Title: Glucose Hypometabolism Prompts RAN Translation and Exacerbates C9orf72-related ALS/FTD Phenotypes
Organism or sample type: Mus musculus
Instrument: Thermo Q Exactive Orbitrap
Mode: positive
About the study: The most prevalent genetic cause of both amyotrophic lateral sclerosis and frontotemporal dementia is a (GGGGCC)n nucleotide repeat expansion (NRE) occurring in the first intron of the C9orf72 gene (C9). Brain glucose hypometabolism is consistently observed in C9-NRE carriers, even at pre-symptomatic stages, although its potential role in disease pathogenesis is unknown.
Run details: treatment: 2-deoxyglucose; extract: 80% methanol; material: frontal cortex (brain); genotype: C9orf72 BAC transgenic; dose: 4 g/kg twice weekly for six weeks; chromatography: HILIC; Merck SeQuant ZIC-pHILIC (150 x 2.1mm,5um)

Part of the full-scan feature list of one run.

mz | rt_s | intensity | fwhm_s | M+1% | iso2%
692.382 | 427 | 9.8e4 | 17 | 92 | -
373.061 | 427 | 8.8e4 | 15 | - | -
512.770 | 427 | 8.2e4 | 13 | - | -
527.784 | 427 | 8.1e4 | 11 | - | -
278.170 | 427 | 8.0e4 | 11 | - | -
439.192 | 427 | 7.0e4 | 12 | - | -
184.096 | 427 | 6.8e4 | 7 | - | -
567.135 | 427 | 6.8e4 | 8 | - | -
173.092 | 427 | 6.6e4 | 21 | - | -
687.900 | 427 | 6.3e4 | 7 | - | -
124.112 | 427 | 5.8e4 | 87 | - | -
443.151 | 427 | 5.5e4 | 10 | - | -
460.049 | 427 | 4.3e4 | 11 | - | -
640.830 | 428 | 4.0e5 | 16 | 59 | -
532.277 | 428 | 3.8e5 | 12 | 67 | -
166.107 | 428 | 3.5e5 | 12 | - | -
400.181 | 428 | 2.7e5 | 11 | - | -
446.605 | 428 | 1.4e5 | 17 | - | -
533.317 | 428 | 1.3e5 | 12 | 119 | -
421.595 | 428 | 1.2e5 | 6 | 50 | -
292.066 | 428 | 1.0e5 | 12 | - | -
132.106 | 428 | 8.6e4 | 11 | - | -
475.284 | 428 | 7.8e4 | 9 | - | -
425.258 | 428 | 7.8e4 | 19 | - | -
265.154 | 428 | 7.4e4 | 8 | - | -
87.100 | 428 | 7.0e4 | 15 | - | -
306.876 | 428 | 6.7e4 | 10 | - | -
548.308 | 428 | 6.4e4 | 10 | - | -
129.066 | 428 | 4.9e4 | 67 | - | -
134.106 | 428 | 4.9e4 | 13 | - | -
174.123 | 429 | 4.8e5 | 11 | - | -
175.071 | 429 | 2.2e5 | 11 | - | -
214.090 | 429 | 1.1e5 | 59 | - | -
545.777 | 429 | 9.7e4 | 12 | - | -
701.051 | 429 | 8.6e4 | 12 | - | -
157.133 | 429 | 8.4e4 | 67 | - | -
288.227 | 429 | 6.7e4 | 11 | - | -
532.033 | 429 | 6.5e4 | 14 | - | -
427.076 | 429 | 6.1e4 | 9 | - | -
137.065 | 429 | 5.6e4 | 85 | - | -
446.939 | 429 | 5.4e4 | 18 | - | -
704.706 | 429 | 4.3e4 | 9 | - | -
401.152 | 430 | 2.6e5 | 10 | - | -
561.668 | 430 | 2.3e5 | 17 | 57 | -
132.107 | 430 | 1.2e5 | 11 | - | -
457.907 | 430 | 1.2e5 | 9 | 78 | -
132.097 | 430 | 1.0e5 | 10 | - | -
704.038 | 430 | 6.5e4 | 11 | 120 | -
133.099 | 430 | 5.8e4 | 10 | - | -
602.340 | 430 | 5.7e4 | 14 | - | -
331.001 | 430 | 5.4e4 | 65 | - | -
641.015 | 430 | 5.1e4 | 11 | - | -
449.058 | 430 | 4.8e4 | 11 | - | -
563.972 | 430 | 4.5e4 | 9 | - | -
90.066 | 432 | 2.7e5 | 11 | - | -
287.118 | 432 | 2.4e5 | 7 | - | -
446.271 | 432 | 2.1e5 | 21 | - | -
196.080 | 432 | 2.1e5 | 11 | - | -
156.051 | 432 | 1.9e5 | 12 | - | -
132.096 | 432 | 1.2e5 | 10 | - | -
102.066 | 432 | 1.1e5 | 12 | - | -
101.060 | 432 | 4.5e4 | 15 | - | -
132.108 | 432 | 4.3e4 | 6 | - | -
139.080 | 432 | 4.3e4 | 7 | - | -
134.069 | 432 | 4.2e4 | 5 | - | -
89.071 | 432 | 4.1e4 | 64 | - | -
185.092 | 432 | 4.0e4 | 69 | - | -
521.782 | 433 | 5.2e5 | 12 | 46 | -
313.051 | 433 | 1.3e5 | 15 | - | -
191.124 | 433 | 6.5e4 | 9 | - | -
270.148 | 433 | 6.3e4 | 20 | - | -
701.386 | 433 | 5.6e4 | 20 | - | -
173.026 | 433 | 5.1e4 | 9 | - | -
647.353 | 433 | 3.9e4 | 16 | - | -
176.128 | 434 | 4.2e5 | 11 | 9 | -
164.091 | 434 | 1.6e5 | 12 | - | -
430.156 | 434 | 1.5e5 | 10 | - | -
753.084 | 434 | 1.5e5 | 19 | 101 | -
114.127 | 434 | 1.1e5 | 40 | - | -
390.136 | 434 | 1.1e5 | 13 | - | -
203.102 | 434 | 1.0e5 | 10 | - | -
393.248 | 435 | 4.8e5 | 21 | 48 | -
271.139 | 435 | 9.8e4 | 13 | - | -
562.336 | 435 | 5.2e4 | 14 | - | -
521.281 | 435 | 4.7e4 | 9 | - | -
709.042 | 435 | 4.6e4 | 14 | 104 | -
666.863 | 435 | 4.3e4 | 11 | - | -
127.086 | 437 | 3.0e5 | 16 | - | -
553.316 | 437 | 1.0e5 | 15 | 41 | -
116.070 | 438 | 4.3e5 | 14 | - | -
135.091 | 438 | 1.7e5 | 29 | - | -
182.102 | 438 | 1.6e5 | 11 | - | -
393.917 | 438 | 9.9e4 | 21 | - | -
417.242 | 438 | 8.7e4 | 11 | 31 | -
766.919 | 438 | 8.6e4 | 14 | 62 | -
205.118 | 438 | 8.6e4 | 17 | - | -
206.039 | 438 | 8.1e4 | 9 | - | -
216.078 | 438 | 7.4e4 | 21 | - | -
510.784 | 438 | 6.8e4 | 13 | - | -
85.039 | 438 | 6.3e4 | 11 | - | -
170.081 | 438 | 6.2e4 | 21 | - | -
84.044 | 438 | 5.8e4 | 19 | - | -
602.006 | 438 | 5.3e4 | 18 | - | -
164.107 | 439 | 3.5e5 | 18 | - | -
187.057 | 439 | 3.3e5 | 9 | - | -
196.108 | 439 | 2.4e5 | 13 | - | -
185.064 | 439 | 1.9e5 | 10 | - | -
145.049 | 439 | 1.7e5 | 13 | - | -
285.155 | 439 | 1.5e5 | 13 | - | -
165.075 | 439 | 1.3e5 | 10 | - | -
589.369 | 439 | 7.9e4 | 23 | 63 | -
128.953 | 439 | 7.4e4 | 14 | - | -
226.143 | 439 | 6.0e4 | 31 | - | -
262.981 | 439 | 4.3e4 | 15 | - | -
145.072 | 440 | 4.1e4 | 8 | - | -
131.118 | 440 | 4.0e4 | 59 | - | -
217.096 | 442 | 9.3e4 | 15 | - | -
655.016 | 442 | 7.4e4 | 28 | - | -
137.107 | 442 | 5.4e4 | 71 | - | -
174.112 | 443 | 9.2e4 | 19 | - | -
224.185 | 444 | 4.6e4 | 80 | - | -
126.066 | 445 | 8.4e4 | 23 | - | -
186.112 | 445 | 6.3e4 | 18 | - | -
655.350 | 445 | 5.7e4 | 33 | - | -
258.108 | 447 | 1.7e5 | 19 | - | -
141.060 | 447 | 7.2e4 | 13 | - | -
316.222 | 447 | 5.4e4 | 10 | - | -
903.970 | 447 | 4.7e4 | 20 | 120 | -
91.094 | 448 | 1.0e5 | 13 | - | -
162.008 | 448 | 7.9e4 | 28 | - | -
169.959 | 449 | 1.0e5 | 18 | - | -
365.127 | 449 | 8.9e4 | 14 | - | -
123.091 | 449 | 8.1e4 | 81 | - | -
735.407 | 449 | 5.3e4 | 18 | 69 | -
165.113 | 449 | 4.6e4 | 56 | - | -
229.920 | 449 | 4.0e4 | 10 | - | -
245.995 | 450 | 1.4e5 | 18 | - | -
136.087 | 450 | 1.1e5 | 13 | - | -
688.874 | 450 | 1.0e5 | 19 | - | -
194.102 | 450 | 8.7e4 | 29 | - | -
142.063 | 450 | 8.4e4 | 11 | - | -
222.097 | 450 | 5.6e4 | 28 | - | -
457.239 | 450 | 4.4e4 | 20 | - | -
246.144 | 450 | 4.1e4 | 20 | - | -
204.134 | 452 | 1.9e5 | 13 | - | -
236.872 | 452 | 7.6e4 | 14 | - | -
204.086 | 452 | 7.5e4 | 49 | - | -
229.118 | 452 | 7.4e4 | 29 | - | -
150.050 | 452 | 6.3e4 | 13 | - | -
310.911 | 452 | 4.5e4 | 15 | - | -
487.177 | 453 | 2.0e5 | 9 | 22 | -
128.932 | 453 | 1.3e5 | 16 | - | -
162.112 | 453 | 1.0e5 | 20 | - | -
234.875 | 453 | 1.0e5 | 14 | - | -
302.145 | 453 | 8.4e4 | 14 | - | -
146.060 | 453 | 8.2e4 | 14 | - | -
201.074 | 453 | 7.7e4 | 18 | - | -
279.079 | 453 | 7.3e4 | 16 | - | -
175.107 | 453 | 5.1e4 | 22 | - | -
144.080 | 453 | 4.7e4 | 28 | - | -
159.091 | 453 | 4.4e4 | 15 | - | -
158.081 | 454 | 2.5e5 | 11 | - | -
208.063 | 454 | 2.5e5 | 10 | - | -
367.142 | 454 | 2.2e5 | 14 | 19 | -
236.149 | 454 | 1.3e5 | 10 | - | -
160.108 | 454 | 1.2e5 | 22 | - | -
218.175 | 454 | 8.4e4 | 13 | - | -
389.579 | 454 | 6.8e4 | 22 | - | -
418.742 | 454 | 6.5e4 | 20 | - | -
322.142 | 454 | 5.9e4 | 10 | - | -
689.377 | 454 | 5.6e4 | 23 | - | -
247.992 | 454 | 4.8e4 | 18 | - | -
807.940 | 454 | 4.6e4 | 11 | 76 | -
266.116 | 454 | 4.4e4 | 8 | - | -
127.050 | 454 | 4.2e4 | 46 | - | -
210.112 | 454 | 4.1e4 | 37 | - | -
266.074 | 456 | 2.1e5 | 15 | 12 | -
675.033 | 456 | 1.7e5 | 22 | 94 | -
538.963 | 456 | 1.5e5 | 19 | 79 | -
188.128 | 456 | 1.5e5 | 15 | - | -
230.045 | 456 | 1.1e5 | 10 | - | -
159.027 | 456 | 8.7e4 | 10 | - | -
385.255 | 456 | 8.4e4 | 18 | - | -
230.186 | 456 | 4.4e4 | 10 | - | -
560.966 | 456 | 4.3e4 | 16 | - | -
461.232 | 456 | 4.0e4 | 9 | - | -
104.053 | 457 | 3.3e5 | 13 | - | -
582.361 | 457 | 2.6e5 | 22 | 61 | -
190.107 | 457 | 1.2e5 | 38 | - | -
219.079 | 457 | 9.7e4 | 19 | - | -
136.021 | 457 | 6.8e4 | 95 | - | -
181.097 | 457 | 6.2e4 | 32 | - | -
454.260 | 457 | 5.1e4 | 20 | - | -
488.517 | 457 | 4.6e4 | 15 | - | -
419.899 | 457 | 4.6e4 | 15 | - | -
294.154 | 457 | 4.4e4 | 28 | - | -
117.066 | 457 | 4.3e4 | 19 | - | -
145.133 | 457 | 4.1e4 | 27 | - | -
312.992 | 457 | 4.0e4 | 9 | - | -
388.242 | 458 | 1.1e5 | 17 | - | -
